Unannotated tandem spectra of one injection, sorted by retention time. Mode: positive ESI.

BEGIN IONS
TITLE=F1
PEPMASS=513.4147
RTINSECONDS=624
513.413 100
511.344 3
511.328 3
510.850 4
510.796 2
510.588 6
510.518 2
510.349 4
499.426 2
479.683 2
471.362 2
470.359 2
415.271 3
414.266 9
413.265 30
388.461 2
376.362 2
366.059 2
337.372 2
330.242 2
322.970 2
313.280 2
308.903 2
306.898 2
303.149 2
239.079 2
238.075 3
226.953 5
224.120 2
205.198 2
198.077 2
186.127 2
185.140 2
142.937 3
139.079 2
122.098 2
END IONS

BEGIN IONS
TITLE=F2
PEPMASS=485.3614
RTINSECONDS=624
485.361 100
483.536 6
483.387 11
483.343 14
483.050 8
482.523 7
482.289 7
472.765 7
467.462 7
463.782 6
447.071 6
442.350 6
441.312 8
415.277 8
414.273 9
409.306 6
407.934 6
401.305 12
319.076 7
312.196 6
302.148 6
293.122 8
271.145 7
270.316 7
255.284 6
255.179 7
226.261 7
214.119 6
201.060 6
159.075 6
149.132 7
144.082 8
131.070 7
END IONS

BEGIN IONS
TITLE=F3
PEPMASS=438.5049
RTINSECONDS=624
438.504 100
436.493 7
436.223 7
396.218 8
391.290 7
371.166 5
361.327 8
304.908 7
301.004 7
279.153 8
257.135 7
226.956 8
212.207 8
186.228 8
165.013 7
158.977 8
149.043 10
149.023 27
END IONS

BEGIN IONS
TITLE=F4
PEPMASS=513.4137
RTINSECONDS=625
513.413 100
511.596 2
511.497 2
511.412 7
511.345 8
511.295 4
510.590 5
510.349 4
497.293 2
490.407 2
482.804 2
451.364 3
444.226 2
433.412 2
415.269 4
414.268 16
413.341 2
413.266 33
413.212 2
378.897 2
336.181 2
310.366 2
308.889 3
239.143 4
239.075 2
238.061 4
233.039 2
226.950 8
214.104 2
202.058 2
197.227 2
172.125 2
132.988 2
122.097 2
119.088 2
118.119 2
END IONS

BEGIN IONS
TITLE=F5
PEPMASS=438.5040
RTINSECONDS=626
438.502 100
436.272 5
436.105 5
435.341 7
423.161 4
399.807 6
395.295 7
394.318 5
392.290 6
371.202 6
371.161 6
313.315 6
312.280 8
303.176 5
301.169 5
286.903 6
279.162 8
261.153 6
226.953 6
216.944 5
214.131 8
210.079 5
187.155 5
186.222 8
168.040 6
167.035 7
149.028 16
113.129 5
END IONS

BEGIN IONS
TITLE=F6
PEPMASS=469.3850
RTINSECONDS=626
469.384 100
467.849 7
467.535 8
467.324 6
466.823 12
466.528 14
466.334 5
465.446 6
451.440 4
438.286 4
437.170 4
428.282 4
427.288 6
427.232 4
426.410 4
404.804 4
352.801 4
320.300 4
308.092 4
305.126 4
303.245 4
272.858 5
268.262 6
252.876 4
240.268 4
226.950 4
224.081 4
220.931 4
219.141 7
205.016 4
192.068 4
169.120 4
169.050 5
128.953 5
114.135 4
109.064 5
END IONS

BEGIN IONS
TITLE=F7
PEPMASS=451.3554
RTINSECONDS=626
451.357 10
448.342 5
423.653 5
414.270 32
413.267 100
374.368 4
336.411 4
301.142 6
185.137 4
END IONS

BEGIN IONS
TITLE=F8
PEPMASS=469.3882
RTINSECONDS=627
469.387 100
467.538 5
467.490 3
467.349 3
467.319 5
467.285 2
467.241 2
466.814 4
466.534 6
466.329 2
451.385 2
429.305 3
414.272 2
413.271 2
408.705 2
408.388 2
403.040 2
398.288 2
383.199 2
335.853 3
332.818 2
292.158 2
285.220 2
279.891 2
268.050 2
249.187 2
246.918 2
226.950 2
219.138 2
216.956 2
195.207 2
169.123 2
164.081 2
159.982 2
129.990 2
105.070 2
END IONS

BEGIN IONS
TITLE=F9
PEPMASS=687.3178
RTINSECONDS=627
687.317 100
685.434 29
685.238 7
661.274 9
657.297 7
656.293 19
651.912 7
644.504 7
616.532 7
583.264 7
565.285 12
556.252 8
555.237 10
541.224 9
536.569 7
507.853 8
433.239 7
430.912 7
413.274 8
406.130 11
376.253 9
373.279 8
356.091 7
355.093 7
327.103 7
311.103 11
310.093 7
299.924 8
297.230 7
264.931 7
263.191 7
239.085 9
226.958 8
213.075 9
177.090 9
158.964 7
END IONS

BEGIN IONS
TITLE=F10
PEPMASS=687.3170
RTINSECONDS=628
687.315 100
685.434 18
685.372 2
684.591 2
684.425 3
683.436 3
666.459 2
663.769 2
658.299 2
657.306 5
656.298 8
655.282 4
643.429 2
628.265 2
613.685 2
599.260 2
584.281 3
557.253 3
556.244 7
555.245 7
542.223 2
541.224 5
539.244 3
509.194 4
486.375 2
484.230 2
435.213 2
429.325 2
406.136 4
405.133 3
356.095 2
355.097 2
294.949 2
273.141 2
266.203 2
226.952 3
END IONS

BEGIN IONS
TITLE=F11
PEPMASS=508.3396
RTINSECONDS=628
508.340 99
506.574 44
506.405 32
505.431 29
505.382 52
505.338 31
504.268 31
487.807 29
470.337 29
466.327 27
465.305 31
462.377 32
458.973 37
446.116 30
443.313 34
442.291 28
413.272 39
409.237 32
373.230 34
371.164 43
369.234 30
369.089 33
341.052 30
335.142 30
287.122 35
284.270 26
270.311 28
256.271 34
231.043 26
230.040 100
226.954 30
211.119 36
201.176 32
184.893 32
149.140 32
140.106 28
END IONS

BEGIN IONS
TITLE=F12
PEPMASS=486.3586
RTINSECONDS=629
486.359 39
484.348 12
483.426 7
483.336 5
466.293 7
448.368 7
446.440 7
444.206 7
443.799 9
443.232 7
431.270 8
425.364 9
377.212 7
376.204 8
375.217 9
352.888 8
342.701 8
330.224 7
263.081 6
240.271 7
219.131 9
209.063 25
208.058 100
201.060 8
167.031 7
144.075 9
143.081 7
137.061 8
121.972 8
END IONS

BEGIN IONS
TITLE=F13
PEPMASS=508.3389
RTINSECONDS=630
508.333 83
505.513 40
505.362 54
505.325 68
503.494 43
499.349 52
494.368 46
486.229 43
467.336 40
465.179 46
446.279 43
442.884 41
442.164 44
441.269 41
439.148 42
437.240 47
413.261 92
407.422 46
404.791 41
371.155 69
296.223 40
284.325 43
268.062 46
232.120 100
231.048 43
230.041 84
226.954 48
215.088 38
201.153 41
161.134 39
149.023 44
145.099 45
141.054 57
137.130 39
118.121 54
92.985 42
END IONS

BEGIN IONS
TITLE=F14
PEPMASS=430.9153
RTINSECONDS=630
429.373 50
429.298 20
429.243 20
429.171 8
429.048 7
428.353 11
428.301 8
428.270 16
428.084 8
416.250 8
413.389 7
411.369 9
397.354 8
393.353 8
393.316 7
388.228 9
387.848 11
387.237 7
315.156 8
305.171 8
303.258 7
296.867 7
295.977 8
294.940 12
253.918 8
252.875 8
227.947 9
226.951 100
211.164 8
201.158 7
175.111 9
174.136 8
158.965 16
111.119 8
109.064 8
105.067 7
END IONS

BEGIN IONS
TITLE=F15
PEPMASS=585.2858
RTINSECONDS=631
585.285 100
583.614 6
583.404 25
583.293 7
582.904 11
582.411 23
582.376 14
571.442 6
555.391 6
555.335 7
554.346 7
553.887 6
537.560 6
536.584 7
523.775 7
521.305 7
517.323 8
517.233 9
481.362 6
459.339 6
454.281 6
415.309 6
346.134 6
300.310 6
254.108 6
243.934 6
232.144 7
203.985 7
195.890 6
187.106 8
184.129 6
158.961 7
125.021 9
122.066 7
121.099 6
106.948 7
END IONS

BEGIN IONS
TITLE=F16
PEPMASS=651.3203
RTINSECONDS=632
651.319 100
649.528 8
649.388 9
648.744 8
648.433 9
647.436 9
634.326 7
623.283 12
605.274 7
585.285 11
580.298 9
579.286 27
578.285 41
563.271 7
561.284 13
560.274 8
559.265 12
549.247 7
520.282 9
486.376 7
478.233 10
477.220 8
435.213 11
430.912 8
378.919 9
347.146 7
311.921 7
311.299 7
263.132 7
253.883 8
227.093 7
226.948 7
181.050 7
167.110 9
163.078 8
161.099 6
END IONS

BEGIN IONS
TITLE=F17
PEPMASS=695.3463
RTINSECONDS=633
695.341 100
692.903 6
691.475 11
679.396 11
651.390 6
650.324 6
649.310 11
622.318 7
621.311 13
596.328 9
595.331 22
594.397 6
594.322 51
593.309 8
579.296 11
579.148 6
577.449 6
576.275 7
575.264 9
566.290 8
548.889 7
546.816 6
539.312 6
522.297 6
521.292 6
503.253 7
494.268 6
493.255 11
491.204 6
420.877 6
413.275 7
362.929 6
341.380 6
311.292 6
263.118 6
226.947 6
END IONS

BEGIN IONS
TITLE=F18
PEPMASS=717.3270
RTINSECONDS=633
717.326 100
715.475 28
714.455 8
700.461 9
696.549 8
673.935 8
653.362 9
630.444 11
616.301 30
615.822 8
615.292 18
614.529 7
614.247 15
602.326 9
599.267 10
598.257 17
593.319 35
587.264 15
549.313 9
544.272 10
543.268 8
517.244 7
465.372 14
447.899 10
438.516 9
373.168 8
325.288 10
320.871 7
303.159 8
301.221 9
241.083 7
226.955 28
214.163 8
184.891 7
158.966 8
144.097 9
END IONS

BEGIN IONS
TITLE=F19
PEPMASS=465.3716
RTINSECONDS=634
465.372 100
463.777 2
463.411 9
463.369 4
463.291 8
462.422 3
462.339 4
449.372 2
447.429 2
447.232 2
435.410 2
427.359 3
426.333 3
424.306 3
424.154 2
423.228 2
421.372 3
421.212 3
399.211 3
397.297 2
389.195 3
388.116 2
299.195 2
265.139 3
251.212 2
239.172 3
233.165 2
226.952 3
213.136 3
201.120 3
194.010 3
158.964 4
156.098 2
138.139 3
128.068 3
121.108 3
END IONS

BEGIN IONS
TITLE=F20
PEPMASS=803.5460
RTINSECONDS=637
801.511 16
800.552 13
784.934 9
766.037 10
736.544 16
718.263 10
673.386 11
653.518 11
624.543 10
621.468 10
572.738 11
530.836 10
519.354 9
470.841 10
430.911 18
415.268 14
414.269 40
413.268 100
397.708 11
383.292 9
362.928 19
331.226 10
314.856 10
301.138 16
269.214 10
243.114 13
226.956 23
206.140 10
190.022 10
178.082 10
175.942 10
171.008 11
158.965 18
146.119 10
127.841 10
61.960 10
END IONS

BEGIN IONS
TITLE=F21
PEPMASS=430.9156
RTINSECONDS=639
429.360 17
429.323 18
429.254 6
428.728 6
428.370 6
428.295 8
411.382 6
393.354 8
385.271 7
364.952 6
362.928 8
331.259 7
300.911 12
299.063 6
255.214 9
253.190 7
252.876 9
241.062 7
235.126 7
228.956 8
227.958 7
226.952 100
206.043 6
193.157 6
184.886 6
175.117 7
159.973 7
158.968 7
157.106 7
156.984 9
155.069 7
137.133 7
136.837 7
122.058 6
END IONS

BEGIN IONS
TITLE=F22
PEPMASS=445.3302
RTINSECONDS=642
445.326 100
443.305 9
442.296 37
411.353 20
404.295 14
403.295 8
394.357 20
393.354 11
331.331 8
315.273 8
303.300 9
302.171 9
294.170 9
293.177 15
287.233 11
284.823 10
259.244 9
254.130 9
252.880 9
243.216 10
238.924 10
226.953 21
175.140 11
174.946 10
171.116 9
168.073 19
167.076 10
165.096 8
161.134 15
159.124 10
157.105 12
149.134 9
141.018 14
134.094 8
127.052 11
123.044 8
END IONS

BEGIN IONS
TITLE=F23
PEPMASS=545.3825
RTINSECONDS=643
545.380 100
543.449 8
543.375 11
543.263 8
543.153 8
539.671 7
530.373 7
527.444 6
525.403 6
503.257 6
479.360 10
475.221 6
471.353 6
469.374 6
413.260 7
406.254 7
405.685 6
358.283 7
319.214 7
319.140 6
315.191 7
292.183 9
268.082 6
264.131 8
246.127 8
238.921 7
226.952 6
220.168 6
215.145 8
204.085 6
188.109 7
165.089 6
145.099 6
128.923 7
122.102 7
115.115 6
END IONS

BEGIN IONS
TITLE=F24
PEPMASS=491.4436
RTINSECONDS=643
491.444 100
489.508 12
489.414 14
489.344 24
488.370 14
478.872 10
466.310 10
455.342 10
453.318 12
451.354 10
451.144 10
450.337 12
449.347 12
443.347 12
429.477 10
415.318 19
415.143 12
389.299 12
377.311 10
360.354 10
353.822 11
347.231 12
344.319 10
295.115 11
288.929 21
287.847 10
284.813 10
270.309 26
270.149 10
266.274 10
242.286 15
242.243 13
242.023 13
226.953 11
182.907 10
158.976 11
END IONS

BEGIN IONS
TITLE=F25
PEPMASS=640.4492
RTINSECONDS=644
640.440 100
638.478 17
637.314 11
615.282 9
611.416 9
610.050 11
593.375 11
574.200 11
571.257 9
561.331 9
541.337 9
525.197 10
520.188 11
465.235 10
444.872 10
381.198 9
371.157 9
359.218 11
357.202 9
357.165 12
353.235 9
350.238 10
338.243 10
315.202 9
312.174 9
311.254 10
303.228 9
286.263 10
283.261 15
252.022 10
232.900 9
226.946 19
215.101 10
173.137 15
172.143 9
137.112 11
END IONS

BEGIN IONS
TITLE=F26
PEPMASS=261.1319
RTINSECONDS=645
261.130 100
259.280 10
259.147 7
259.014 9
258.283 10
255.255 9
236.782 9
219.096 8
188.980 9
172.068 9
163.144 7
145.101 7
END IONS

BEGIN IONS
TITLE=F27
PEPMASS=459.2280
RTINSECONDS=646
457.327 100
457.269 6
457.230 6
456.503 10
456.269 9
443.329 6
417.310 6
416.292 6
415.297 7
413.252 8
379.310 12
378.306 33
377.301 84
356.337 11
355.319 30
350.273 23
349.271 17
327.286 6
320.863 8
300.260 9
299.262 6
290.850 6
277.167 6
263.233 7
252.876 6
245.235 7
241.840 6
195.211 9
176.015 8
158.959 7
151.163 7
147.117 6
141.129 7
136.107 7
123.115 6
109.100 6
END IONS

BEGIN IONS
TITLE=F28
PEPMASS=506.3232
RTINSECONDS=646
504.517 37
504.432 53
504.303 82
503.321 45
479.334 39
478.563 38
469.370 41
467.365 39
466.313 36
465.295 41
465.257 40
464.544 35
463.288 36
456.384 36
442.313 50
441.157 54
437.237 61
426.340 44
404.800 39
388.876 35
371.159 100
324.316 36
319.154 43
273.183 48
257.262 37
256.303 36
256.265 35
245.191 37
243.940 61
243.030 53
236.134 37
230.057 36
230.036 42
228.026 68
223.206 37
160.902 35
END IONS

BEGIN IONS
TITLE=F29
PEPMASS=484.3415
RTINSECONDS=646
484.339 100
482.531 17
482.372 21
481.544 15
481.392 11
481.301 8
470.379 9
465.355 8
464.523 11
448.321 8
445.388 12
444.289 9
443.345 10
443.294 21
442.302 22
441.300 13
441.136 12
435.835 13
432.278 8
417.344 8
414.276 13
413.260 14
346.172 8
345.887 9
328.289 9
315.100 8
308.134 7
304.157 8
255.285 8
244.092 8
227.171 10
226.899 10
215.250 8
207.043 23
206.042 83
157.083 7
END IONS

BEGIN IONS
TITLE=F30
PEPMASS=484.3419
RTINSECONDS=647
484.340 100
482.539 42
482.468 8
482.353 11
482.265 14
481.554 36
481.266 18
466.389 9
465.378 8
463.397 7
455.866 8
446.924 9
445.785 7
445.339 7
444.301 7
443.305 18
442.306 15
441.348 12
441.294 45
438.658 7
417.329 8
414.974 7
414.263 8
404.325 8
396.266 7
354.149 7
331.257 7
329.921 7
277.284 7
234.111 10
223.058 7
209.059 7
207.048 19
206.043 85
205.969 8
116.995 7
END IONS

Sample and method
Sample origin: Cyanobacteria
MS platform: maXis
Preparation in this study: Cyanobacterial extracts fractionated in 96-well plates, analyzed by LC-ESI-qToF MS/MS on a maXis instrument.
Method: LC-ESI-qToF MS/MS, maXis
Study: Cyanobacteria
